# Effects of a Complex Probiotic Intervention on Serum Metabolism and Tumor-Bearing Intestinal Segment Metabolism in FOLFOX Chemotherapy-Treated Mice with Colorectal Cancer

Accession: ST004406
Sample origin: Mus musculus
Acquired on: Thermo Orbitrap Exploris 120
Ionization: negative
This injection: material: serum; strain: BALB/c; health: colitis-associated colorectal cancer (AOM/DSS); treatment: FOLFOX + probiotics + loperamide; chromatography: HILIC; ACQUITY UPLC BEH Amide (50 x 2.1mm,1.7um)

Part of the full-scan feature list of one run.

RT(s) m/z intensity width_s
199 996.984 4.0e6 5
199 955.983 4.0e6 5
199 874.483 2.7e6 6
199 1172.970 2.6e6 5
199 915.484 2.6e6 5
199 1038.488 2.3e6 5
199 387.025 4.3e8 5
199 469.027 3.7e8 5
199 551.030 3.1e8 5
199 305.022 2.6e8 6
199 633.033 2.2e8 5
199 715.035 1.6e8 5
199 223.019 1.1e8 6
199 797.038 6.9e7 4
199 879.040 4.6e7 3
199 738.996 3.6e7 5
199 961.043 2.8e7 3
199 985.004 2.4e7 5
199 1043.046 1.7e7 3
199 891.021 1.6e7 3
199 809.019 1.5e7 4
199 920.042 1.2e7 3
199 1014.025 1.2e7 3
199 1055.027 1.0e7 3
199 70.337 9.9e6 5
199 1002.046 9.9e6 3
199 838.039 9.8e6 3
199 727.016 9.7e6 5
199 1125.049 9.4e6 3
199 1096.028 8.3e6 3
199 944.003 8.3e6 5
199 1084.049 7.6e6 3
199 1026.005 7.4e6 5
199 973.525 7.2e6 3
199 850.521 7.0e6 4
199 79.449 6.6e6 5
199 1137.030 6.5e6 3
199 891.523 6.4e6 3
199 1014.527 6.4e6 3
199 920.544 6.3e6 3
199 809.520 6.0e6 5
199 1108.009 5.8e6 5
199 879.542 5.7e6 3
199 1043.549 4.5e6 3
199 739.498 4.4e6 5
199 1084.550 4.3e6 3
199 575.994 4.1e6 7
199 1178.031 4.1e6 3
199 1137.532 4.0e6 3
199 903.504 4.0e6 5
199 1125.551 3.8e6 3
199 1078.986 3.4e6 5
199 1190.011 3.3e6 3
199 1166.053 3.3e6 3
199 1178.533 2.7e6 3
199 88.560 2.6e6 3
199 645.013 2.3e6 4
200 141.016 6.4e8 5
200 903.002 3.2e7 5
200 820.999 3.1e7 5
200 1067.007 1.8e7 5
200 850.020 1.6e7 3
200 932.022 1.4e7 3
200 768.017 1.3e7 5
200 973.024 1.3e7 3
200 1149.010 1.2e7 4
200 862.000 9.9e6 5
200 961.546 6.4e6 3
200 686.014 6.1e6 4
200 1002.547 5.9e6 3
200 985.506 4.7e6 5
200 944.504 4.6e6 5
200 862.502 4.5e6 5
200 1096.530 4.5e6 3
200 780.500 4.4e6 5
200 1067.509 4.1e6 4
200 756.036 4.0e6 5
200 1149.511 3.6e6 3
200 1108.510 3.4e6 4
200 797.539 3.0e6 3
200 686.516 2.4e6 4
201 656.994 3.6e7 7
201 615.992 8.3e6 6
201 873.981 5.5e6 5
201 832.980 5.1e6 6
201 657.496 3.5e6 6
201 1119.989 3.5e6 5
201 1037.986 3.4e6 5
201 616.494 2.9e6 6
201 956.485 2.7e6 5
201 1160.987 2.4e6 5
201 574.991 2.6e7 7
201 509.020 1.7e7 7
201 591.022 7.0e6 7
201 791.978 6.0e6 6
201 1008.965 5.8e6 6
201 914.982 4.8e6 5
201 698.497 4.1e6 6
201 1090.968 3.7e6 6
201 967.963 2.6e6 6
201 833.481 2.5e6 6
202 427.017 1.7e7 8
202 492.988 1.5e7 8
202 345.014 1.4e7 9
202 410.986 1.0e7 9
202 709.976 7.0e6 7
202 926.963 6.4e6 7
202 668.974 6.3e6 4
202 750.977 5.9e6 7
202 844.960 5.7e6 4
202 263.011 4.7e6 10
202 627.973 4.5e6 3
202 696.986 4.0e6 5
202 885.962 3.5e6 3
202 778.988 3.4e6 7
202 803.959 3.1e6 3
202 586.972 2.7e6 5
202 792.480 2.6e6 6
202 860.991 2.3e6 7
203 181.009 8.0e6 8
203 99.006 5.5e6 11
203 762.957 4.3e6 3
203 614.984 3.0e6 6
203 680.955 2.6e6 4
203 170.043 1.0e7 3
203 416.051 5.5e6 3
203 498.054 4.0e6 3
203 334.048 3.1e6 3
203 580.057 2.6e6 3
204 212.064 1.7e7 3
204 458.073 6.3e6 3
204 376.070 5.6e6 3
204 540.076 4.5e6 3
204 294.067 3.8e6 3
204 283.112 3.1e6 2
204 622.078 2.6e6 3
204 728.042 2.4e6 2
205 88.040 1.4e7 3
205 130.062 5.2e6 3
205 646.039 2.4e6 3
205 480.055 2.4e6 3
205 146.965 5.1e6 2
205 89.024 4.0e6 8
206 328.983 2.4e6 8
207 246.980 2.2e6 8
212 165.019 5.6e6 4
218 146.965 4.4e6 5
221 145.061 2.9e6 5
224 230.039 3.2e6 9
224 145.061 2.1e7 3
224 239.076 8.5e6 3
224 179.055 7.3e6 3
224 325.124 4.6e6 3
225 316.115 2.3e7 3
225 242.079 1.9e7 3
225 121.044 5.0e6 3
225 141.016 4.7e6 7
226 117.019 1.8e7 3
228 146.965 4.0e6 15
243 146.966 3.5e6 5
247 216.908 2.6e6 4
248 194.927 1.2e8 3
248 98.955 3.9e6 3
250 252.914 4.3e6 3
250 270.938 2.9e6 3
251 288.949 7.1e6 4
251 133.014 2.4e6 5
253 173.009 6.4e6 6
253 129.019 2.4e6 6
273 818.851 4.6e6 5
289 191.019 3.0e6 30
358 146.965 2.3e6 16
